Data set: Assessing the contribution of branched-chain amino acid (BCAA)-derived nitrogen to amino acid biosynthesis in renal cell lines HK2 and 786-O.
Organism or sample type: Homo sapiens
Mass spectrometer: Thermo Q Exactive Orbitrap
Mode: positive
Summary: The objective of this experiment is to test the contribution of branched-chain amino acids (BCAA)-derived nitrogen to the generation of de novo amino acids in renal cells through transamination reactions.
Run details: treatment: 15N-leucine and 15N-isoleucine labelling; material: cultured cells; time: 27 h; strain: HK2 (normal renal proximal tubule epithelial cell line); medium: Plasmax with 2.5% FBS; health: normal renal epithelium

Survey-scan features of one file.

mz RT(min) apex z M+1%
315.157 8.94 6.5e5 - -
191.110 8.94 4.8e5 - -
145.985 8.94 4.1e5 - -
213.093 8.94 3.7e5 - -
446.064 8.94 2.4e5 - -
99.055 8.94 2.2e5 - -
234.133 8.94 1.7e5 - -
252.048 8.94 1.7e5 - -
528.068 8.94 1.3e5 - -
610.973 8.94 1.1e5 - -
407.134 8.94 1.1e5 - -
225.134 8.94 1.0e5 - -
506.086 8.97 2.5e5 - -
215.094 8.97 2.5e5 - -
346.030 8.97 2.3e5 - -
320.242 8.97 2.2e5 - -
126.016 8.97 2.0e5 - -
98.060 8.97 1.6e5 - -
112.069 8.97 1.4e5 - -
180.101 8.97 1.0e5 - -
126.028 8.97 9.4e4 - -
297.147 8.97 9.0e4 - -
108.011 8.99 2.8e5 - -
427.153 8.99 2.0e5 - -
472.207 8.99 1.2e5 - -
447.159 8.99 1.1e5 - -
588.991 8.99 1.1e5 - -
401.194 8.99 1.0e5 - -
462.145 8.99 1.0e5 - -
156.101 8.99 9.3e4 - -
234.038 8.99 8.8e4 - -
260.184 8.99 8.5e4 - -
251.035 9.01 6.2e5 - -
212.086 9.01 4.3e5 - -
398.031 9.01 3.8e5 - -
359.090 9.01 3.5e5 - -
420.013 9.01 3.4e5 - -
523.046 9.01 2.8e5 - -
212.062 9.01 2.2e5 - -
322.153 9.01 2.1e5 - -
127.021 9.01 2.1e5 - -
545.028 9.01 2.0e5 - -
270.147 9.01 1.1e5 - -
199.179 9.01 1.1e5 - -
212.112 9.01 1.1e5 - -
382.075 9.01 1.0e5 - -
155.106 9.01 9.5e4 - -
141.090 9.01 9.5e4 - -
261.241 9.01 8.6e4 - -
136.021 9.03 6.1e5 - -
177.069 9.03 3.9e5 - -
143.048 9.03 3.7e5 - -
484.104 9.03 3.5e5 - -
148.042 9.03 3.5e5 - -
441.995 9.03 2.2e5 - -
212.081 9.03 2.0e5 - -
211.012 9.03 1.9e5 - -
570.177 9.03 1.5e5 - -
246.021 9.03 1.5e5 - -
567.009 9.03 1.4e5 - -
212.123 9.03 1.4e5 - -
127.018 9.03 1.4e5 - -
227.102 9.03 1.3e5 - -
351.112 9.03 9.0e4 - -
330.007 9.05 8.3e5 - -
350.113 9.05 3.7e5 - -
103.955 9.05 3.3e5 - -
217.069 9.05 1.8e5 - -
189.030 9.05 1.8e5 - -
273.017 9.05 1.2e5 - -
670.042 9.05 1.0e5 - -
339.620 9.05 9.1e4 - -
169.985 9.07 8.4e5 - -
237.195 9.07 1.3e5 - -
189.123 9.07 1.3e5 - -
383.216 9.07 1.1e5 - -
308.090 9.07 8.6e4 - -
106.086 9.09 4.1e5 - -
316.981 9.09 3.6e5 - -
322.105 9.09 9.5e4 - -
143.106 9.09 8.7e4 - -
584.471 9.09 8.6e4 - -
118.086 9.11 8.3e5 - -
204.122 9.11 3.5e5 - -
117.067 9.11 2.7e5 - -
294.999 9.11 2.2e5 - -
245.149 9.11 1.2e5 - -
430.070 9.11 1.2e5 - -
232.040 9.13 1.5e5 - -
611.182 9.13 1.3e5 - -
88.112 9.13 1.3e5 - -
145.979 9.13 9.7e4 - -
100.039 9.13 8.7e4 - -
391.283 9.16 4.5e5 - -
309.202 9.16 1.7e5 - -
244.117 9.16 1.4e5 - -
546.180 9.16 8.7e4 - -
117.091 9.16 8.6e4 - -
88.075 9.18 6.6e5 - -
101.115 9.18 1.6e5 - -
209.978 9.18 1.5e5 - -
112.120 9.18 1.3e5 - -
176.091 9.18 1.2e5 - -
234.917 9.18 8.9e4 - -
191.102 9.18 8.9e4 - -
109.076 9.18 8.6e4 - -
86.060 9.20 1.0e6 - -
235.912 9.20 8.3e5 1 8
98.984 9.20 7.2e5 - -
157.169 9.20 7.1e5 - -
335.093 9.20 5.2e5 - -
114.055 9.20 4.6e5 - -
343.152 9.20 4.5e5 - -
279.158 9.20 4.3e5 - -
136.061 9.20 2.9e5 - -
350.325 9.20 2.0e5 - -
212.128 9.20 1.7e5 - -
139.050 9.20 1.7e5 - -
173.091 9.20 1.4e5 - -
250.117 9.20 8.7e4 - -
125.107 9.22 2.2e5 - -
164.066 9.22 1.7e5 - -
306.253 9.22 1.2e5 - -
226.106 9.22 9.0e4 - -
154.047 9.22 8.6e4 - -
142.159 9.24 4.0e5 - -
394.351 9.24 3.6e5 - -
614.481 9.24 1.4e5 - -
388.225 9.26 2.3e5 - -
230.095 9.28 2.6e5 - -
123.040 9.28 2.2e5 - -
89.071 9.28 1.8e5 - -
416.054 9.30 5.2e5 - -
376.268 9.30 3.9e5 - -
128.953 9.30 3.4e5 - -
420.048 9.30 2.2e5 - -
130.159 9.32 5.7e5 - -
328.185 9.32 4.6e5 - -
90.057 9.32 4.3e5 - -
90.052 9.32 3.7e5 - -
236.149 9.32 3.0e5 - -
210.054 9.32 1.5e5 - -
114.127 9.37 1.1e6 - -
157.073 9.37 5.3e5 - -
131.081 9.39 8.3e5 - -
418.051 9.39 7.1e5 - -
115.050 9.39 6.3e5 - -
115.069 9.39 6.0e5 - -
139.017 9.41 9.3e5 - -
97.991 9.41 7.2e5 - -
416.196 9.47 8.9e5 - -
264.142 9.47 6.2e5 - -
212.089 9.49 3.5e5 - -
673.298 9.51 3.4e5 - -
91.988 9.51 2.5e5 - -
496.214 9.53 6.4e5 - -
283.109 9.55 7.8e5 - -
235.024 9.55 6.4e5 - -
259.106 9.58 1.1e6 - -
291.130 9.58 6.2e5 - -
515.211 9.60 1.1e6 - -
124.998 9.60 5.9e5 - -
473.167 9.62 8.1e5 - -
262.102 9.64 8.3e5 - -
622.246 9.66 8.3e5 - -
258.224 9.66 6.7e5 - -
98.984 9.66 6.2e5 - -
469.196 9.66 4.8e5 - -
336.086 9.68 1.1e6 - -
257.998 9.68 4.9e5 - -
258.140 9.68 3.4e5 - -
440.059 9.68 3.2e5 - -
394.351 9.68 2.8e5 - -
258.127 9.70 9.1e5 - -
302.073 9.70 5.6e5 - -
221.018 9.70 3.8e5 - -
136.021 9.72 7.1e5 - -
258.075 9.72 1.8e5 - -
110.027 9.74 6.6e5 - -
346.030 9.74 2.8e5 - -
367.163 9.74 2.7e5 - -
142.159 9.76 4.1e5 - -
139.017 9.78 9.6e5 - -
86.060 9.78 7.8e5 - -
157.073 9.78 6.6e5 - -
111.055 9.78 2.7e5 - -
306.245 9.78 2.4e5 - -
102.091 9.80 4.4e5 - -
125.070 9.80 2.4e5 - -
156.138 9.83 3.9e5 - -
95.060 9.83 2.5e5 - -
405.198 9.83 2.2e5 - -
99.055 9.83 2.1e5 - -
350.112 9.85 4.9e5 - -
156.071 9.85 3.6e5 - -
156.056 9.85 2.6e5 - -
468.388 9.85 1.9e5 - -
156.023 9.85 1.5e5 - -
239.147 9.85 1.5e5 - -
151.032 9.87 1.7e5 - -
